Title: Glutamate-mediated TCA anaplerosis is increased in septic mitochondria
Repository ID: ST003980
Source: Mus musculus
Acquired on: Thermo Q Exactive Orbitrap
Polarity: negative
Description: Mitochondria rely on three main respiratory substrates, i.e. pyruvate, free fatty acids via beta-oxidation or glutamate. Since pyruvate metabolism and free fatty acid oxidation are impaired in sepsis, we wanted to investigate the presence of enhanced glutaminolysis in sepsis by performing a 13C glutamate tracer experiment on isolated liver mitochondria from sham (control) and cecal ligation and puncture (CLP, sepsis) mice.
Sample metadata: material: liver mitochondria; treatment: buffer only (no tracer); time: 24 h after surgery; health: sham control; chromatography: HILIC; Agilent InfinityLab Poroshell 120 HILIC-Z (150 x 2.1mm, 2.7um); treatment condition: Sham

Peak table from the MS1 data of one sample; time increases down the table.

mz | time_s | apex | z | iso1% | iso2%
164.031 | 55 | 4.8e5 | - | - | -
214.182 | 55 | 2.7e5 | - | - | -
283.110 | 55 | 1.9e5 | - | - | -
386.174 | 56 | 6.0e5 | - | - | -
313.163 | 56 | 3.4e5 | 1 | 12 | -
285.106 | 56 | 3.3e5 | - | - | -
625.188 | 56 | 4.1e5 | - | - | -
266.173 | 56 | 3.6e5 | 1 | 14 | -
253.142 | 57 | 2.7e5 | - | - | -
213.086 | 57 | 2.3e5 | - | - | -
127.002 | 57 | 9.3e5 | - | - | -
229.060 | 57 | 2.1e5 | - | - | -
227.102 | 58 | 1.3e6 | 1 | 9 | -
131.083 | 58 | 1.2e6 | - | - | -
184.137 | 58 | 1.0e6 | 1 | 6 | -
336.972 | 58 | 8.0e5 | 1 | 9 | 15
434.950 | 58 | 7.7e5 | 1 | 12 | 22
173.105 | 58 | 7.5e5 | 1 | 8 | -
352.946 | 58 | 5.9e5 | 1 | 9 | 21
238.995 | 58 | 5.7e5 | - | - | -
418.976 | 58 | 5.6e5 | 1 | 15 | 14
516.953 | 58 | 4.0e5 | 1 | 14 | 19
314.114 | 58 | 2.4e5 | - | - | -
323.147 | 58 | 2.3e5 | 1 | 21 | -
322.956 | 58 | 1.9e5 | - | - | -
266.141 | 58 | 1.9e5 | - | - | -
216.136 | 59 | 2.6e6 | 1 | 9 | -
181.092 | 59 | 2.5e6 | 1 | 3 | -
243.076 | 59 | 1.1e6 | 1 | 9 | 9
140.121 | 59 | 1.0e6 | 1 | 6 | -
142.976 | 59 | 7.7e5 | - | - | -
120.067 | 59 | 5.2e5 | - | - | -
320.998 | 59 | 4.8e5 | - | - | -
283.030 | 59 | 4.0e5 | 1 | 10 | 14
450.924 | 59 | 3.8e5 | 1 | 15 | 33
254.969 | 59 | 3.7e5 | - | - | -
403.002 | 59 | 2.4e5 | - | - | -
420.934 | 59 | 2.3e5 | - | - | -
203.024 | 59 | 9.1e5 | - | - | -
532.927 | 59 | 3.4e5 | 1 | 19 | 35
298.140 | 59 | 2.3e5 | - | - | -
381.007 | 59 | 2.0e5 | - | - | -
478.985 | 60 | 2.1e5 | 1 | 19 | 28
494.959 | 60 | 1.9e5 | 1 | 19 | 39
299.004 | 60 | 4.1e5 | - | - | -
232.131 | 61 | 9.7e5 | - | - | -
202.120 | 61 | 8.2e5 | 1 | 8 | -
202.027 | 61 | 8.1e5 | 1 | 15 | -
202.030 | 61 | 4.2e5 | - | - | -
244.142 | 61 | 3.5e5 | - | - | -
396.981 | 61 | 2.5e5 | - | - | -
273.158 | 62 | 3.9e5 | 1 | 13 | -
244.168 | 63 | 1.8e6 | 1 | 14 | -
246.147 | 63 | 4.3e5 | 1 | 12 | -
272.174 | 63 | 3.4e5 | - | - | -
274.153 | 63 | 2.2e5 | - | - | -
260.137 | 63 | 3.4e5 | - | - | -
225.100 | 65 | 4.3e5 | 1 | 9 | -
216.100 | 65 | 1.9e5 | - | - | -
154.063 | 65 | 2.0e6 | 1 | 6 | -
184.073 | 65 | 3.3e5 | - | - | -
276.140 | 65 | 3.2e5 | 1 | 13 | -
246.110 | 65 | 2.1e5 | - | - | -
263.098 | 66 | 8.7e5 | 1 | 13 | 5
287.137 | 66 | 4.8e5 | 1 | 15 | -
255.111 | 66 | 3.8e5 | 1 | 12 | -
253.132 | 66 | 2.4e5 | - | - | -
314.981 | 66 | 4.5e5 | 1 | 9 | -
241.095 | 66 | 2.7e5 | 1 | 10 | -
147.068 | 66 | 2.2e5 | - | - | -
202.988 | 67 | 1.5e6 | 1 | 5 | -
258.183 | 67 | 1.2e6 | - | - | -
299.007 | 67 | 6.0e5 | 1 | 8 | -
220.997 | 67 | 3.1e5 | - | - | -
359.016 | 67 | 2.6e5 | - | - | -
374.994 | 68 | 5.8e5 | 1 | 11 | -
174.993 | 68 | 3.3e5 | - | - | -
308.163 | 68 | 2.4e5 | 1 | 16 | -
192.959 | 68 | 2.0e5 | - | - | -
336.169 | 68 | 1.9e5 | 1 | 16 | -
189.980 | 68 | 3.2e5 | - | - | -
286.190 | 69 | 4.8e5 | - | - | -
212.076 | 71 | 4.8e6 | - | - | -
231.979 | 72 | 3.6e5 | - | - | -
249.979 | 72 | 2.0e5 | - | - | -
746.283 | 72 | 3.2e5 | 1 | 30 | 9
189.068 | 73 | 1.9e5 | - | - | -
806.303 | 73 | 1.9e5 | 1 | 33 | -
141.017 | 77 | 2.9e6 | - | - | -
179.015 | 77 | 9.2e5 | - | - | -
181.010 | 77 | 8.7e5 | - | - | -
221.026 | 77 | 7.9e5 | 1 | 7 | -
240.971 | 79 | 5.2e5 | 1 | 6 | 54
244.966 | 79 | 2.0e5 | - | - | -
201.026 | 80 | 1.6e6 | - | - | -
302.148 | 80 | 3.6e5 | 1 | 10 | 10
104.036 | 80 | 1.1e6 | - | - | -
260.126 | 80 | 2.8e5 | 1 | 12 | -
242.081 | 81 | 3.9e6 | 1 | 9 | 1
231.061 | 81 | 4.3e5 | - | - | -
258.072 | 81 | 2.2e5 | - | - | -
104.036 | 82 | 4.4e6 | 1 | 3 | -
74.025 | 82 | 6.9e5 | - | - | -
302.102 | 82 | 4.8e5 | 1 | 8 | -
331.129 | 82 | 2.7e5 | - | - | -
124.008 | 82 | 3.4e6 | 1 | 6 | 11
131.047 | 82 | 2.3e6 | 1 | 5 | -
361.139 | 82 | 1.3e6 | 1 | 12 | -
188.068 | 82 | 6.9e5 | - | - | -
471.154 | 82 | 5.2e5 | 1 | 11 | -
272.087 | 82 | 4.1e5 | - | - | -
113.036 | 82 | 4.0e5 | - | - | -
388.150 | 82 | 3.9e5 | - | - | -
288.061 | 82 | 1.9e5 | - | - | -
202.084 | 83 | 3.7e6 | 1 | 7 | -
118.051 | 83 | 2.9e6 | 1 | 9 | -
127.052 | 83 | 2.0e6 | 1 | 5 | -
88.041 | 83 | 1.8e6 | 1 | 3 | -
402.166 | 83 | 1.6e6 | 1 | 13 | -
134.046 | 83 | 1.5e6 | 1 | 4 | -
161.057 | 83 | 1.1e6 | 1 | 6 | -
184.073 | 83 | 4.8e5 | - | - | -
280.105 | 83 | 4.2e5 | - | - | -
236.079 | 83 | 3.1e5 | - | - | -
345.144 | 83 | 2.9e5 | - | - | -
227.066 | 83 | 2.9e5 | - | - | -
313.114 | 83 | 2.7e5 | - | - | -
175.073 | 83 | 2.4e6 | 1 | 7 | -
191.068 | 83 | 1.9e6 | 1 | 6 | -
128.036 | 83 | 1.1e6 | 1 | 5 | -
284.100 | 83 | 9.5e5 | - | - | -
332.170 | 83 | 5.5e5 | - | - | -
291.144 | 83 | 5.0e5 | - | - | -
381.112 | 83 | 4.6e5 | - | - | -
79.958 | 83 | 2.8e5 | - | - | -
307.116 | 83 | 2.2e5 | - | - | -
325.126 | 84 | 1.5e6 | 1 | 12 | -
186.101 | 84 | 1.3e6 | 1 | 7 | -
218.079 | 84 | 1.3e6 | 1 | 8 | -
375.155 | 84 | 4.7e5 | - | - | -
268.105 | 84 | 4.4e5 | - | - | -
412.148 | 84 | 3.2e5 | 1 | 20 | -
222.078 | 84 | 2.4e5 | - | - | -
198.089 | 84 | 2.2e5 | - | - | -
217.031 | 84 | 1.9e5 | - | - | -
179.057 | 85 | 3.6e6 | 1 | 5 | -
298.115 | 85 | 2.3e6 | 1 | 11 | -
232.095 | 85 | 2.1e6 | 1 | 8 | -
274.142 | 85 | 1.9e6 | 1 | 10 | -
339.142 | 85 | 1.0e6 | 1 | 13 | -
305.159 | 85 | 8.3e5 | 1 | 11 | -
239.078 | 85 | 7.9e5 | 1 | 7 | -
131.083 | 85 | 6.5e5 | - | - | -
215.034 | 85 | 5.5e5 | - | - | -
246.122 | 85 | 4.1e5 | - | - | -
273.122 | 85 | 3.8e5 | - | - | -
182.050 | 85 | 3.8e5 | - | - | -
346.186 | 85 | 3.6e5 | - | - | -
115.088 | 85 | 3.5e5 | - | - | -
321.131 | 85 | 3.1e5 | - | - | -
174.089 | 85 | 2.9e5 | - | - | -
178.073 | 85 | 2.7e5 | - | - | -
263.126 | 85 | 1.9e5 | - | - | -
189.089 | 85 | 3.3e6 | 1 | 7 | -
205.084 | 85 | 1.7e6 | - | - | -
201.089 | 85 | 6.4e5 | - | - | -
264.110 | 85 | 6.0e5 | - | - | -
143.035 | 85 | 4.3e5 | - | - | -
718.218 | 85 | 2.2e5 | - | - | -
369.153 | 85 | 2.2e5 | - | - | -
480.185 | 85 | 2.2e5 | - | - | -
212.076 | 86 | 4.7e6 | - | - | -
161.046 | 86 | 2.0e6 | 1 | 6 | -
383.121 | 86 | 1.4e6 | 1 | 14 | -
221.067 | 86 | 1.2e6 | - | - | -
649.232 | 86 | 1.1e6 | 1 | 29 | -
622.222 | 86 | 1.1e6 | 1 | 25 | -
246.110 | 86 | 9.2e5 | - | - | -
425.132 | 86 | 8.0e5 | - | - | -
549.169 | 86 | 6.9e5 | - | - | -
608.206 | 86 | 6.4e5 | - | - | -
192.088 | 86 | 6.1e5 | - | - | -
426.163 | 86 | 5.5e5 | - | - | -
663.248 | 86 | 3.1e5 | - | - | -
281.089 | 86 | 2.8e5 | - | - | -
592.211 | 86 | 2.7e5 | - | - | -
604.211 | 86 | 2.6e5 | - | - | -
628.178 | 86 | 2.4e5 | - | - | -
605.195 | 86 | 2.0e5 | - | - | -
720.268 | 86 | 2.0e5 | - | - | -
443.142 | 86 | 7.3e5 | - | - | -
483.135 | 86 | 2.8e5 | - | - | -
499.109 | 86 | 2.7e5 | - | - | -
845.275 | 87 | 4.1e6 | 1 | 38 | -
501.195 | 87 | 3.7e6 | 1 | 17 | -
531.206 | 87 | 2.4e6 | - | - | -
430.158 | 87 | 2.2e6 | 1 | 15 | -
433.122 | 87 | 2.2e6 | - | - | -
466.125 | 87 | 2.2e6 | - | - | -
462.130 | 87 | 2.1e6 | - | - | -
